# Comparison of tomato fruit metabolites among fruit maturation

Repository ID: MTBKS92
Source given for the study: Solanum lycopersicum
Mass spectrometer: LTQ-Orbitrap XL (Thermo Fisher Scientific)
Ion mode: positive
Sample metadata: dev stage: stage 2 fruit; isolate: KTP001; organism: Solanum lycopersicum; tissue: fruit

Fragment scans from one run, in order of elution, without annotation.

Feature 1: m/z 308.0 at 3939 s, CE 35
175.0[2]; 201.9[8]; 207.9[3]; 209.0[3]; 222.8[2]; 243.9[34]; 245.1[4]; 265.8[31]; 280.0[66]; 290.0[6]; 307.9[100]

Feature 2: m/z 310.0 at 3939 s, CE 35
201.9[3]; 203.9[6]; 208.0[3]; 208.9[2]; 210.9[1]; 244.0[12]; 245.1[2]; 246.0[22]; 247.0[4]; 267.9[30]; 281.9[67]; 292.1[6]; 309.9[100]

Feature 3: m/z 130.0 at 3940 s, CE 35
83.8[20]; 101.9[1]; 111.9[1]; 129.8[100]

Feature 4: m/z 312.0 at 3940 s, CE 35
113.8[3]; 203.9[7]; 209.8[3]; 245.9[29]; 247.0[5]; 248.0[14]; 252.1[3]; 253.9[3]; 266.2[3]; 269.8[40]; 283.9[82]; 294.0[15]; 295.0[6]; 312.0[100]

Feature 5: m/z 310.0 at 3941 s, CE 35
201.9[3]; 203.9[4]; 208.0[2]; 209.0[2]; 244.0[13]; 245.9[23]; 246.9[3]; 267.9[27]; 281.9[66]; 292.0[5]; 309.9[100]

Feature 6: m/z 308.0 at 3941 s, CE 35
175.0[2]; 201.9[12]; 208.0[3]; 209.0[2]; 243.9[34]; 244.9[4]; 265.9[29]; 279.9[69]; 280.9[2]; 290.0[6]; 307.9[100]

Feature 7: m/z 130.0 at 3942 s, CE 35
83.8[20]; 101.9[1]; 111.9[1]; 129.8[100]

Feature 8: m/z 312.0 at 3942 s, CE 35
113.7[4]; 203.7[4]; 209.8[3]; 246.0[24]; 247.3[3]; 248.0[19]; 266.1[3]; 269.2[3]; 269.9[30]; 270.9[4]; 283.9[84]; 294.1[16]; 295.0[4]; 311.9[100]

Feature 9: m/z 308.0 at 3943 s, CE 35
174.9[2]; 179.9[2]; 201.8[10]; 207.9[3]; 208.9[3]; 243.9[39]; 245.0[5]; 265.8[31]; 279.9[70]; 281.0[2]; 289.9[7]; 307.9[100]

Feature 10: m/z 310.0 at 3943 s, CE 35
201.9[5]; 203.9[7]; 208.9[2]; 243.9[10]; 245.0[2]; 245.9[23]; 247.1[3]; 267.9[28]; 281.9[68]; 291.9[5]; 309.9[100]

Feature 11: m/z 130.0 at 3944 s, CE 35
83.8[22]; 102.0[1]; 111.8[1]; 129.8[100]

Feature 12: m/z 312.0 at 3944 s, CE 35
113.9[3]; 203.9[7]; 205.9[2]; 210.9[3]; 246.0[22]; 247.1[3]; 248.0[11]; 248.9[3]; 252.1[3]; 266.9[4]; 269.9[29]; 283.9[65]; 294.0[11]; 311.9[100]

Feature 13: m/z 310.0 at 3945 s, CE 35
201.8[3]; 203.9[7]; 208.0[2]; 209.0[2]; 243.9[12]; 245.9[20]; 246.9[4]; 267.8[35]; 281.9[73]; 291.5[2]; 292.2[3]; 309.9[100]

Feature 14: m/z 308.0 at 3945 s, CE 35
174.8[2]; 201.9[11]; 208.0[2]; 209.0[3]; 243.9[36]; 244.9[5]; 265.8[27]; 279.9[70]; 290.0[5]; 307.9[100]

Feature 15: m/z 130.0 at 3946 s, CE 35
83.8[20]; 102.0[1]; 111.9[1]; 129.9[100]

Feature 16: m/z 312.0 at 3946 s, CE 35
114.0[3]; 203.8[10]; 205.9[3]; 211.1[3]; 245.9[29]; 247.0[5]; 248.0[14]; 252.1[3]; 267.0[3]; 269.8[38]; 283.9[82]; 293.9[12]; 295.0[4]; 311.9[100]

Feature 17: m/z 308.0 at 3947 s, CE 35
175.0[1]; 201.9[9]; 207.9[3]; 209.1[3]; 243.9[36]; 244.9[6]; 265.8[30]; 279.9[63]; 280.9[1]; 290.1[5]; 307.9[100]

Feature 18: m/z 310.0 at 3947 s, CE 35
113.8[2]; 177.0[2]; 202.0[3]; 203.9[7]; 208.0[2]; 209.1[2]; 243.9[11]; 244.8[2]; 246.0[24]; 247.1[3]; 267.9[32]; 282.0[67]; 292.0[5]; 309.9[100]

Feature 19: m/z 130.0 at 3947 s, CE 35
83.8[20]; 101.9[1]; 109.8[2]; 121.4[1]; 129.8[100]

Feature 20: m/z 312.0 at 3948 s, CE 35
114.0[4]; 122.9[3]; 203.9[6]; 205.9[3]; 245.9[28]; 247.0[3]; 248.0[17]; 269.8[40]; 276.0[3]; 283.8[77]; 284.8[3]; 294.1[14]; 295.0[4]; 311.8[100]

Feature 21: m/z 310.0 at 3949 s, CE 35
201.9[3]; 203.8[5]; 207.9[2]; 208.9[2]; 244.0[11]; 245.0[2]; 245.9[23]; 247.0[3]; 267.8[30]; 281.9[62]; 292.1[3]; 309.9[100]

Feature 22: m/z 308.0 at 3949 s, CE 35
174.9[2]; 180.0[1]; 201.8[11]; 208.0[2]; 208.9[2]; 243.9[34]; 245.1[5]; 265.8[30]; 279.9[62]; 280.9[1]; 290.0[6]; 307.9[100]

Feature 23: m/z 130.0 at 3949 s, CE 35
83.8[20]; 101.9[1]; 109.9[1]; 111.9[1]; 129.8[100]

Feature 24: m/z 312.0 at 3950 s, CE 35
113.8[3]; 122.9[3]; 203.9[5]; 205.7[6]; 246.0[21]; 246.9[5]; 247.9[10]; 252.1[3]; 269.8[32]; 283.8[77]; 284.9[3]; 294.1[11]; 295.0[5]; 311.9[100]

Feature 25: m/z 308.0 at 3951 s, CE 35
201.9[11]; 208.0[3]; 209.0[3]; 244.0[32]; 244.9[5]; 265.8[32]; 279.9[62]; 290.1[5]; 307.9[100]

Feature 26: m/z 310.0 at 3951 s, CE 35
202.0[3]; 203.9[6]; 208.1[3]; 211.0[1]; 243.9[11]; 246.0[21]; 246.9[3]; 267.8[29]; 281.9[62]; 292.1[4]; 309.9[100]

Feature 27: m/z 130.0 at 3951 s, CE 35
83.8[20]; 110.0[1]; 111.9[1]; 129.8[100]

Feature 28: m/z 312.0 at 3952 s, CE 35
113.8[4]; 203.9[7]; 205.9[5]; 210.0[3]; 245.9[23]; 246.9[4]; 248.0[13]; 266.0[4]; 267.0[4]; 269.8[29]; 283.9[64]; 294.0[10]; 295.0[4]; 311.9[100]

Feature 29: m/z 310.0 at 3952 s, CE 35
177.0[2]; 201.9[4]; 203.9[6]; 208.0[2]; 209.0[3]; 243.9[10]; 245.3[2]; 245.9[24]; 247.0[2]; 267.9[28]; 282.0[72]; 292.1[4]; 309.9[100]

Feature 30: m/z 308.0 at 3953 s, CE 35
201.9[9]; 208.0[2]; 209.1[3]; 243.9[37]; 244.9[5]; 265.8[29]; 279.9[61]; 280.8[2]; 289.9[7]; 291.0[2]; 307.9[100]

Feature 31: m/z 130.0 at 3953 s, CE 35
83.8[21]; 111.9[1]; 129.8[100]

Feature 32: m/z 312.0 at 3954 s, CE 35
113.9[4]; 203.8[7]; 205.9[3]; 245.9[23]; 247.0[4]; 248.0[13]; 248.9[2]; 266.9[3]; 269.8[32]; 270.8[2]; 283.8[73]; 294.0[16]; 294.9[6]; 311.9[100]

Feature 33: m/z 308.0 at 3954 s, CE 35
180.0[1]; 201.9[10]; 207.9[3]; 208.9[3]; 237.9[1]; 244.0[34]; 244.9[5]; 265.8[30]; 279.9[60]; 281.0[2]; 290.1[5]; 307.9[100]

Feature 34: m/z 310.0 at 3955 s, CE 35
176.9[2]; 201.9[4]; 203.9[5]; 208.1[2]; 208.9[2]; 210.9[1]; 244.0[12]; 245.9[23]; 247.1[2]; 267.9[29]; 281.9[65]; 291.9[3]; 309.8[100]

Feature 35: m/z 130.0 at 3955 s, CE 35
83.8[21]; 101.9[1]; 111.9[1]; 129.8[100]

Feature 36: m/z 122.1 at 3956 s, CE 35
121.9[100]

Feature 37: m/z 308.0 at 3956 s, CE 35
174.9[2]; 201.9[9]; 207.9[3]; 209.0[4]; 243.9[39]; 244.9[6]; 265.8[29]; 279.9[67]; 280.7[1]; 290.2[5]; 307.9[100]

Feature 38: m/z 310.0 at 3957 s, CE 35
201.9[3]; 203.9[7]; 208.0[2]; 208.9[1]; 211.1[1]; 244.1[11]; 245.1[2]; 246.0[23]; 247.0[2]; 267.9[30]; 281.8[63]; 292.0[3]; 293.0[1]; 309.9[100]

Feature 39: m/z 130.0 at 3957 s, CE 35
83.8[20]; 109.8[1]; 112.0[1]; 129.8[100]

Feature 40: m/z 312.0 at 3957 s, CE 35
114.0[3]; 176.9[3]; 203.8[9]; 205.8[3]; 246.0[29]; 247.1[6]; 247.9[11]; 265.9[4]; 267.0[4]; 269.8[33]; 283.9[79]; 293.9[16]; 295.0[5]; 311.9[100]

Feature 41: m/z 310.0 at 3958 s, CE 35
201.9[3]; 203.9[5]; 208.2[2]; 209.0[3]; 243.9[11]; 245.2[3]; 245.9[21]; 247.0[3]; 267.9[26]; 281.9[64]; 292.0[6]; 309.9[100]

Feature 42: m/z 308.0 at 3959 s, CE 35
175.0[2]; 179.8[1]; 201.9[12]; 208.0[3]; 209.0[3]; 244.0[36]; 245.0[7]; 265.9[29]; 279.9[60]; 290.0[7]; 307.9[100]

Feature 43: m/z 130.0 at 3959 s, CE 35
83.8[21]; 101.9[1]; 111.9[1]; 129.9[100]

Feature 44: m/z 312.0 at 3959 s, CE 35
151.0[2]; 203.9[7]; 241.9[2]; 245.9[25]; 246.9[3]; 247.9[16]; 252.1[3]; 269.8[30]; 270.8[3]; 275.9[2]; 283.9[81]; 294.0[11]; 295.0[3]; 311.9[100]

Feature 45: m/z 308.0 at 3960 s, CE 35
174.8[2]; 201.9[9]; 207.9[3]; 209.0[3]; 243.9[33]; 245.0[5]; 265.8[27]; 279.9[68]; 280.9[2]; 290.0[5]; 308.0[100]

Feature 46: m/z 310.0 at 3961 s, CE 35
201.8[3]; 203.8[5]; 207.9[2]; 209.0[2]; 243.9[11]; 245.8[29]; 246.9[4]; 267.8[32]; 281.9[68]; 292.1[3]; 309.9[100]

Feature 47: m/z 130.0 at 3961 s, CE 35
83.8[21]; 101.9[1]; 109.9[1]; 112.0[1]; 121.4[1]; 129.8[100]

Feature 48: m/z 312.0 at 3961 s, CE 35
203.8[5]; 205.9[4]; 210.9[3]; 246.0[26]; 247.0[8]; 248.0[13]; 266.0[5]; 267.0[4]; 269.8[44]; 276.2[3]; 283.9[90]; 294.0[17]; 295.1[4]; 311.9[100]

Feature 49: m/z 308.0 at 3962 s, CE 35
174.8[2]; 201.9[11]; 208.0[3]; 209.0[4]; 243.9[34]; 245.0[4]; 265.9[28]; 279.9[62]; 281.0[1]; 289.9[4]; 307.9[100]

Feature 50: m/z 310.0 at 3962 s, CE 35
201.9[3]; 203.9[6]; 207.9[1]; 209.0[1]; 244.0[13]; 245.8[24]; 247.0[3]; 267.8[28]; 281.9[65]; 292.2[2]; 309.9[100]

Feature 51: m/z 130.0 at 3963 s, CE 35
83.8[21]; 101.9[1]; 111.9[1]; 129.8[100]

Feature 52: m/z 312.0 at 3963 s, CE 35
203.9[8]; 206.0[6]; 210.1[3]; 245.9[25]; 246.9[6]; 248.0[14]; 266.0[3]; 269.4[6]; 270.0[30]; 276.1[3]; 284.0[75]; 294.0[14]; 295.0[3]; 312.0[100]

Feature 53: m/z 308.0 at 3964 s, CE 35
174.9[1]; 201.9[11]; 208.0[3]; 209.0[2]; 243.9[35]; 245.0[4]; 265.9[30]; 279.9[65]; 281.0[2]; 290.1[7]; 307.9[100]

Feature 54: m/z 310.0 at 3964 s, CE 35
201.9[3]; 203.8[6]; 207.9[2]; 209.0[2]; 243.9[10]; 244.9[2]; 245.9[24]; 247.0[4]; 267.9[30]; 281.9[70]; 292.0[5]; 309.9[100]

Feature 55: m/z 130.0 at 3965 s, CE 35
83.8[21]; 111.9[1]; 129.8[100]

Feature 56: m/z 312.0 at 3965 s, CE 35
113.9[3]; 203.7[6]; 205.8[3]; 210.9[3]; 245.9[26]; 246.9[2]; 248.0[13]; 249.0[2]; 269.9[29]; 270.9[4]; 283.9[67]; 294.1[11]; 295.1[5]; 311.9[100]

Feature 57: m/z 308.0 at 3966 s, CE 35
174.9[2]; 201.9[9]; 208.0[3]; 209.1[3]; 243.9[37]; 245.0[4]; 265.8[27]; 279.9[66]; 280.9[2]; 290.0[6]; 307.9[100]

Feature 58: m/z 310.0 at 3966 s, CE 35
114.1[1]; 201.9[4]; 203.9[6]; 208.0[2]; 208.9[2]; 244.0[11]; 245.0[2]; 245.9[23]; 246.9[3]; 267.8[33]; 281.9[66]; 292.0[4]; 309.9[100]

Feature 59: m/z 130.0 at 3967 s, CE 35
83.8[21]; 112.0[1]; 129.8[100]

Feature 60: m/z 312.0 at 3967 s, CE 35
114.0[3]; 203.8[7]; 209.0[3]; 245.9[26]; 247.2[5]; 247.9[11]; 249.0[4]; 269.8[34]; 271.0[3]; 276.0[2]; 284.0[77]; 294.0[12]; 295.0[2]; 311.9[100]

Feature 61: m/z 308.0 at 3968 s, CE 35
174.9[1]; 201.8[10]; 208.1[2]; 209.1[2]; 244.0[35]; 245.0[6]; 265.9[30]; 272.1[1]; 279.9[66]; 280.9[2]; 290.0[5]; 307.9[100]

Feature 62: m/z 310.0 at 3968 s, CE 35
201.9[3]; 203.7[6]; 207.9[2]; 208.8[1]; 209.9[1]; 244.0[12]; 245.0[2]; 245.9[22]; 247.0[3]; 267.8[31]; 281.8[64]; 292.1[4]; 309.9[100]

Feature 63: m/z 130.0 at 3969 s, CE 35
83.8[21]; 102.0[1]; 109.9[1]; 111.9[1]; 129.8[100]

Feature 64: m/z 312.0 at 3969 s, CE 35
114.0[3]; 203.9[6]; 206.0[3]; 246.0[23]; 246.9[4]; 247.9[16]; 248.9[2]; 269.9[32]; 283.9[79]; 285.1[3]; 294.1[13]; 294.7[3]; 295.4[3]; 311.9[100]

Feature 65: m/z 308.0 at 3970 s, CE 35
174.9[2]; 180.0[2]; 201.9[10]; 207.9[3]; 208.9[2]; 243.9[34]; 245.1[6]; 265.8[31]; 279.9[61]; 280.9[1]; 290.1[5]; 307.9[100]

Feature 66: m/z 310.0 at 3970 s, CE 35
113.8[1]; 201.9[2]; 203.9[5]; 207.9[2]; 209.0[1]; 243.9[12]; 245.1[2]; 245.9[26]; 247.1[3]; 267.9[29]; 281.9[64]; 292.1[4]; 309.9[100]

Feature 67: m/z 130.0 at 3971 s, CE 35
83.8[21]; 101.9[1]; 109.9[1]; 111.9[1]; 129.8[100]

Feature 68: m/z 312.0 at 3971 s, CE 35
114.0[4]; 203.9[6]; 205.8[3]; 227.0[3]; 246.0[24]; 248.0[13]; 267.0[2]; 269.8[24]; 270.9[3]; 276.0[3]; 283.9[79]; 293.9[9]; 294.9[4]; 311.9[100]

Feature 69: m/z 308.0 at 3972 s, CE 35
174.9[2]; 179.9[1]; 201.9[9]; 207.9[4]; 209.0[3]; 243.9[33]; 244.9[6]; 265.8[28]; 279.9[65]; 280.9[1]; 290.0[6]; 307.9[100]

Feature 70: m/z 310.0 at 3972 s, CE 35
201.9[3]; 203.9[7]; 208.0[2]; 209.0[2]; 211.1[1]; 244.0[11]; 245.1[2]; 246.0[21]; 247.1[3]; 267.9[29]; 281.9[66]; 291.9[5]; 309.9[100]

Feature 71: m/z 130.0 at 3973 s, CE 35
83.8[21]; 102.0[1]; 110.0[1]; 112.0[1]; 129.9[100]

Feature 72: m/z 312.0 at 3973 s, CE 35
114.0[4]; 203.9[9]; 205.8[3]; 245.9[24]; 246.9[3]; 247.9[10]; 267.0[3]; 269.7[27]; 270.8[2]; 276.0[3]; 283.9[72]; 294.1[10]; 295.0[4]; 311.9[100]

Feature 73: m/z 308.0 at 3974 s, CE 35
201.9[12]; 208.0[3]; 208.9[4]; 244.0[38]; 244.9[6]; 265.9[29]; 279.9[69]; 281.0[2]; 290.0[5]; 308.0[100]

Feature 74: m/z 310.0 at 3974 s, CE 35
201.9[3]; 203.8[6]; 207.9[2]; 209.1[3]; 243.9[11]; 245.9[23]; 247.0[2]; 267.9[29]; 281.9[63]; 292.2[4]; 309.9[100]

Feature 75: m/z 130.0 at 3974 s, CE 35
83.8[20]; 110.0[1]; 111.9[1]; 129.8[100]

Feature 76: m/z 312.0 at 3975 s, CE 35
203.8[7]; 205.9[4]; 245.9[26]; 247.1[7]; 248.0[13]; 248.9[4]; 252.3[3]; 267.0[4]; 269.8[38]; 271.0[4]; 283.9[84]; 294.0[18]; 295.0[4]; 311.9[100]

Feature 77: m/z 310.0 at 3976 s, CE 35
114.0[1]; 201.9[3]; 204.0[7]; 207.9[2]; 209.0[2]; 243.9[12]; 245.1[2]; 245.9[26]; 247.1[3]; 267.8[29]; 281.9[68]; 292.0[4]; 309.9[100]

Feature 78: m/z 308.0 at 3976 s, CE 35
174.8[2]; 201.8[8]; 208.0[2]; 209.1[4]; 244.0[34]; 244.9[4]; 265.8[26]; 279.9[60]; 281.1[1]; 290.0[6]; 307.9[100]

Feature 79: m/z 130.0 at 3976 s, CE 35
83.8[21]; 101.9[1]; 111.9[1]; 129.8[100]

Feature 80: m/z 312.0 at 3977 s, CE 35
113.9[5]; 156.0[2]; 203.9[5]; 205.9[3]; 211.1[3]; 246.0[22]; 246.9[4]; 247.9[10]; 267.0[2]; 269.8[32]; 283.9[83]; 294.0[16]; 294.9[3]; 311.9[100]

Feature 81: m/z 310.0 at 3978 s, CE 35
176.9[1]; 201.9[3]; 203.9[7]; 207.9[1]; 209.0[2]; 243.9[12]; 245.9[27]; 247.0[3]; 267.9[33]; 281.9[63]; 292.0[4]; 309.9[100]

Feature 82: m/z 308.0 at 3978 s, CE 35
174.7[1]; 201.9[8]; 208.0[2]; 208.9[2]; 243.9[32]; 245.0[5]; 265.8[25]; 279.9[64]; 281.0[2]; 290.1[5]; 307.9[100]

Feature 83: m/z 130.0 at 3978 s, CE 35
83.8[21]; 109.9[1]; 111.9[1]; 121.3[1]; 129.8[100]

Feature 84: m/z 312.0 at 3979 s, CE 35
203.8[3]; 209.9[2]; 211.0[2]; 245.9[19]; 247.2[4]; 248.1[12]; 249.0[2]; 265.9[2]; 267.1[3]; 269.8[25]; 283.9[71]; 294.1[11]; 295.1[3]; 311.9[100]

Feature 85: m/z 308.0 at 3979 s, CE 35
174.9[2]; 201.9[10]; 208.0[2]; 209.0[2]; 243.9[36]; 245.0[5]; 265.8[28]; 279.9[68]; 281.1[1]; 290.1[5]; 307.8[100]

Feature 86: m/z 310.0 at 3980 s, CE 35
176.9[1]; 201.9[3]; 203.9[4]; 208.0[1]; 209.0[2]; 243.9[11]; 245.0[2]; 246.0[22]; 246.9[2]; 267.9[30]; 281.9[66]; 292.0[5]; 309.9[100]

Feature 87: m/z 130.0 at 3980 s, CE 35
83.8[19]; 109.9[1]; 111.9[1]; 129.9[100]

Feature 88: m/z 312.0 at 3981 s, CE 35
113.9[5]; 203.9[7]; 210.9[2]; 246.0[24]; 247.0[4]; 248.0[13]; 267.1[4]; 269.8[40]; 270.8[2]; 276.0[3]; 283.8[78]; 294.1[14]; 295.1[4]; 311.9[100]

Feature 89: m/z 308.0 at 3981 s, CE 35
174.9[2]; 201.9[9]; 207.9[2]; 209.0[3]; 243.9[32]; 244.9[5]; 265.8[30]; 279.9[65]; 281.0[2]; 290.0[4]; 307.9[100]

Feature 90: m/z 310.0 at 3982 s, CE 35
201.9[3]; 203.9[8]; 208.0[2]; 208.9[2]; 243.9[14]; 245.9[25]; 246.9[3]; 267.8[25]; 268.8[1]; 281.9[68]; 292.1[4]; 309.9[100]

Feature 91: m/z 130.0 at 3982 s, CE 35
83.8[20]; 101.9[1]; 111.9[1]; 129.8[100]
